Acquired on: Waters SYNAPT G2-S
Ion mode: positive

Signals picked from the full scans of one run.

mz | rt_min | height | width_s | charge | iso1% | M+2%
771.600 | 12.96 | 4.3e2 | 2 | - | - | -
643.568 | 12.96 | 4.2e2 | 2 | - | - | -
838.561 | 12.96 | 3.7e2 | 4 | - | - | -
913.563 | 12.96 | 3.7e2 | 3 | - | - | -
605.473 | 12.96 | 3.3e2 | 5 | - | - | -
939.672 | 12.96 | 3.0e2 | 2 | - | - | -
399.247 | 12.96 | 2.8e2 | 2 | - | - | -
953.737 | 12.96 | 5.3e2 | 2 | 1 | 41 | -
913.741 | 12.96 | 3.9e2 | 3 | - | - | -
601.520 | 12.96 | 3.1e2 | 7 | - | - | -
427.309 | 12.96 | 3.1e2 | 3 | - | - | -
961.753 | 12.96 | 3.9e2 | 3 | - | - | -
136.062 | 12.96 | 3.5e2 | 4 | - | - | -
934.549 | 12.96 | 3.1e2 | 10 | - | - | -
265.252 | 12.96 | 3.0e2 | 5 | - | - | -
973.695 | 12.96 | 3.0e2 | 2 | - | - | -
768.665 | 12.96 | 2.8e2 | 3 | - | - | -
369.299 | 12.96 | 2.3e2 | 1 | - | - | -
815.557 | 12.97 | 5.7e2 | 10 | - | - | -
441.323 | 12.97 | 4.6e2 | 7 | - | - | -
969.729 | 12.97 | 4.2e2 | 4 | - | - | -
663.451 | 12.97 | 4.0e2 | 6 | - | - | -
732.546 | 12.97 | 3.9e2 | 15 | - | - | -
957.703 | 12.97 | 3.5e2 | 4 | - | - | -
139.124 | 12.97 | 3.1e2 | 4 | - | - | -
913.580 | 12.97 | 3.0e2 | 3 | - | - | -
405.358 | 12.97 | 2.8e2 | 4 | - | - | -
732.450 | 12.97 | 2.5e2 | 3 | - | - | -
657.509 | 12.97 | 2.5e2 | 3 | - | - | -
930.737 | 12.97 | 5.0e2 | 4 | - | - | -
590.425 | 12.97 | 4.7e2 | 5 | - | - | -
585.472 | 12.97 | 4.2e2 | 3 | - | - | -
771.619 | 12.97 | 3.7e2 | 5 | - | - | -
909.724 | 12.97 | 3.7e2 | 2 | - | - | -
669.543 | 12.97 | 3.6e2 | 3 | - | - | -
602.592 | 12.97 | 3.5e2 | 2 | 1 | 61 | -
479.395 | 12.97 | 3.4e2 | 3 | - | - | -
381.252 | 12.97 | 3.3e2 | 3 | - | - | -
967.709 | 12.97 | 3.2e2 | 2 | - | - | -
325.216 | 12.97 | 3.1e2 | 6 | - | - | -
187.145 | 12.97 | 3.1e2 | 22 | - | - | -
746.559 | 12.97 | 2.6e2 | 2 | - | - | -
717.533 | 12.97 | 2.4e2 | 4 | - | - | -
651.534 | 12.97 | 4.6e2 | 9 | - | - | -
883.694 | 12.97 | 4.2e2 | 5 | - | - | -
909.548 | 12.97 | 3.9e2 | 4 | - | - | -
598.491 | 12.97 | 3.8e2 | 7 | - | - | -
501.375 | 12.97 | 3.8e2 | 7 | - | - | -
507.308 | 12.97 | 3.6e2 | 4 | - | - | -
531.238 | 12.97 | 3.2e2 | 5 | - | - | -
740.640 | 12.97 | 3.0e2 | 3 | - | - | -
685.524 | 12.97 | 2.8e2 | 5 | - | - | -
621.333 | 12.97 | 2.3e2 | 3 | - | - | -
772.604 | 12.98 | 4.5e2 | 10 | - | - | -
941.692 | 12.98 | 3.7e2 | 3 | - | - | -
776.579 | 12.98 | 2.9e2 | 4 | - | - | -
228.234 | 12.99 | 4.2e2 | 3 | - | - | -
281.247 | 12.99 | 3.7e2 | 6 | - | - | -
793.673 | 12.99 | 3.3e2 | 5 | - | - | -
552.506 | 12.99 | 3.2e2 | 6 | - | - | -
483.371 | 12.99 | 2.9e2 | 6 | - | - | -
710.592 | 12.99 | 2.2e2 | 7 | - | - | -
945.784 | 12.99 | 4.6e2 | 9 | - | - | -
790.658 | 12.99 | 4.4e2 | 9 | - | - | -
913.571 | 12.99 | 3.8e2 | 2 | - | - | -
937.581 | 12.99 | 3.8e2 | 5 | 1 | 85 | -
329.317 | 12.99 | 3.0e2 | 9 | - | - | -
458.351 | 12.99 | 2.9e2 | 9 | - | - | -
957.722 | 13.00 | 3.1e2 | 2 | - | - | -
443.333 | 13.00 | 2.4e2 | 2 | - | - | -
968.722 | 13.00 | 2.3e2 | 5 | - | - | -
925.692 | 13.01 | 5.0e2 | 7 | - | - | -
124.087 | 13.01 | 3.7e2 | 14 | - | - | -
605.477 | 13.01 | 3.2e2 | 9 | - | - | -
935.735 | 13.01 | 3.1e2 | 2 | - | - | -
411.305 | 13.01 | 2.9e2 | 3 | - | - | -
749.508 | 13.01 | 2.7e2 | 8 | - | - | -
597.487 | 13.01 | 2.7e2 | 3 | - | - | -
399.304 | 13.01 | 2.3e2 | 4 | - | - | -
732.443 | 13.01 | 2.2e2 | 5 | - | - | -
772.618 | 13.01 | 5.7e2 | 4 | - | - | -
653.554 | 13.01 | 5.4e2 | 4 | - | - | -
347.317 | 13.01 | 4.1e2 | 2 | - | - | -
629.608 | 13.01 | 3.0e2 | 8 | - | - | -
517.696 | 13.01 | 2.8e2 | 3 | - | - | -
899.697 | 13.01 | 2.6e2 | 2 | - | - | -
645.500 | 13.01 | 2.5e2 | 3 | - | - | -
955.741 | 13.01 | 2.5e2 | 3 | - | - | -
825.593 | 13.01 | 2.5e2 | 4 | - | - | -
923.697 | 13.01 | 2.3e2 | 1 | - | - | -
926.700 | 13.01 | 5.3e2 | 10 | - | - | -
400.375 | 13.01 | 4.5e2 | 4 | - | - | -
953.732 | 13.01 | 4.1e2 | 7 | - | - | -
133.087 | 13.01 | 3.9e2 | 7 | - | - | -
468.374 | 13.01 | 2.8e2 | 2 | - | - | -
640.589 | 13.01 | 2.8e2 | 5 | - | - | -
901.689 | 13.01 | 2.6e2 | 2 | - | - | -
816.556 | 13.01 | 2.6e2 | 1 | - | - | -
909.559 | 13.01 | 2.3e2 | 3 | - | - | -
841.614 | 13.01 | 2.2e2 | 3 | - | - | -
513.374 | 13.02 | 3.9e2 | 1 | - | - | -
342.310 | 13.02 | 3.6e2 | 4 | - | - | -
399.327 | 13.02 | 3.6e2 | 3 | - | - | -
790.578 | 13.02 | 3.2e2 | 3 | - | - | -
839.633 | 13.02 | 3.0e2 | 5 | - | - | -
929.707 | 13.02 | 2.9e2 | 2 | - | - | -
1034.383 | 13.02 | 2.6e2 | 7 | - | - | -
886.548 | 13.02 | 2.6e2 | 2 | - | - | -
429.298 | 13.02 | 2.3e2 | 4 | - | - | -
435.369 | 13.02 | 5.5e2 | 3 | - | - | -
952.710 | 13.02 | 4.8e2 | 12 | - | - | -
591.540 | 13.02 | 3.6e2 | 2 | - | - | -
955.756 | 13.02 | 3.4e2 | 8 | - | - | -
792.567 | 13.02 | 3.3e2 | 3 | - | - | -
776.469 | 13.02 | 2.6e2 | 7 | - | - | -
804.609 | 13.02 | 2.6e2 | 2 | - | - | -
943.708 | 13.03 | 5.5e2 | 6 | - | - | -
628.498 | 13.03 | 5.1e2 | 5 | 1 | 54 | -
685.518 | 13.03 | 4.3e2 | 4 | - | - | -
794.691 | 13.03 | 2.8e2 | 4 | - | - | -
672.526 | 13.03 | 5.4e2 | 1 | - | - | -
787.587 | 13.03 | 4.8e2 | 6 | 1 | 69 | -
341.094 | 13.03 | 4.2e2 | 15 | - | - | -
607.558 | 13.03 | 4.0e2 | 18 | - | - | -
887.567 | 13.03 | 3.6e2 | 8 | - | - | -
666.640 | 13.03 | 3.5e2 | 5 | - | - | -
491.370 | 13.03 | 3.4e2 | 2 | - | - | -
541.450 | 13.03 | 3.1e2 | 7 | - | - | -
909.541 | 13.03 | 2.4e2 | 3 | - | - | -
679.564 | 13.03 | 2.4e2 | 12 | - | - | -
951.729 | 13.03 | 2.2e2 | 2 | - | - | -
502.372 | 13.03 | 4.9e2 | 3 | - | - | -
716.539 | 13.03 | 4.2e2 | 5 | - | - | -
604.600 | 13.03 | 4.0e2 | 7 | - | - | -
903.724 | 13.03 | 3.0e2 | 10 | - | - | -
591.505 | 13.03 | 2.9e2 | 5 | - | - | -
913.562 | 13.03 | 2.4e2 | 1 | - | - | -
740.638 | 13.03 | 2.2e2 | 2 | - | - | -
301.283 | 13.04 | 4.8e2 | 5 | - | - | -
654.555 | 13.04 | 4.2e2 | 11 | - | - | -
765.643 | 13.04 | 4.0e2 | 10 | - | - | -
773.531 | 13.04 | 3.6e2 | 3 | - | - | -
813.604 | 13.04 | 3.6e2 | 8 | - | - | -
284.295 | 13.04 | 3.3e2 | 2 | - | - | -
776.573 | 13.04 | 3.1e2 | 8 | - | - | -
953.749 | 13.04 | 3.1e2 | 7 | - | - | -
415.322 | 13.04 | 3.0e2 | 5 | - | - | -
733.544 | 13.04 | 2.8e2 | 6 | - | - | -
397.294 | 13.04 | 2.7e2 | 5 | - | - | -
959.711 | 13.04 | 2.5e2 | 6 | - | - | -
630.614 | 13.04 | 2.3e2 | 4 | - | - | -
927.534 | 13.04 | 4.8e2 | 4 | - | - | -
369.347 | 13.04 | 4.8e2 | 3 | - | - | -
760.579 | 13.04 | 4.1e2 | 9 | - | - | -
945.715 | 13.04 | 3.8e2 | 9 | - | - | -
381.251 | 13.04 | 3.7e2 | 2 | - | - | -
943.692 | 13.04 | 3.1e2 | 2 | - | - | -
467.296 | 13.04 | 3.0e2 | 7 | - | - | -
843.615 | 13.04 | 2.7e2 | 3 | - | - | -
887.734 | 13.04 | 2.6e2 | 2 | - | - | -
961.749 | 13.04 | 2.3e2 | 3 | - | - | -
716.531 | 13.05 | 5.7e2 | 3 | - | - | -
715.536 | 13.05 | 5.5e2 | 2 | - | - | -
413.266 | 13.05 | 5.2e2 | 14 | - | - | -
628.502 | 13.05 | 4.6e2 | 8 | - | - | -
339.290 | 13.05 | 4.5e2 | 7 | - | - | -
794.683 | 13.05 | 4.5e2 | 7 | - | - | -
930.751 | 13.05 | 4.1e2 | 6 | - | - | -
427.303 | 13.05 | 4.0e2 | 9 | - | - | -
973.694 | 13.05 | 3.9e2 | 5 | - | - | -
644.398 | 13.05 | 2.7e2 | 4 | - | - | -
842.576 | 13.05 | 2.6e2 | 4 | - | - | -
941.704 | 13.05 | 4.6e2 | 8 | - | - | -
297.242 | 13.05 | 2.7e2 | 5 | - | - | -
228.232 | 13.06 | 5.6e2 | 10 | - | - | -
501.377 | 13.06 | 2.9e2 | 5 | - | - | -
672.531 | 13.06 | 2.9e2 | 3 | - | - | -
761.579 | 13.06 | 2.8e2 | 6 | - | - | -
967.714 | 13.06 | 2.5e2 | 5 | - | - | -
511.687 | 13.07 | 3.6e2 | 5 | - | - | -
570.458 | 13.07 | 3.2e2 | 6 | - | - | -
813.557 | 13.07 | 2.9e2 | 6 | - | - | -
883.706 | 13.07 | 2.6e2 | 6 | - | - | -
615.503 | 13.10 | 4.8e2 | 4 | - | - | -
947.800 | 13.10 | 4.6e2 | 7 | - | - | -
935.738 | 13.10 | 4.0e2 | 4 | - | - | -
788.545 | 13.10 | 4.0e2 | 10 | 1 | 80 | -
942.700 | 13.10 | 3.5e2 | 5 | - | - | -
304.300 | 13.10 | 3.0e2 | 8 | - | - | -
836.537 | 13.10 | 3.0e2 | 4 | - | - | -
383.313 | 13.10 | 2.5e2 | 6 | - | - | -
843.631 | 13.10 | 2.3e2 | 6 | - | - | -
955.725 | 13.10 | 2.2e2 | 5 | - | - | -
815.598 | 13.10 | 2.2e2 | 4 | - | - | -
885.715 | 13.11 | 3.6e2 | 9 | - | - | -
284.269 | 13.11 | 2.4e2 | 4 | - | - | -
915.692 | 13.11 | 2.4e2 | 3 | - | - | -
557.448 | 13.11 | 5.0e2 | 3 | - | - | -
393.309 | 13.11 | 3.6e2 | 3 | - | - | -
963.795 | 13.11 | 3.5e2 | 8 | 1 | 68 | -
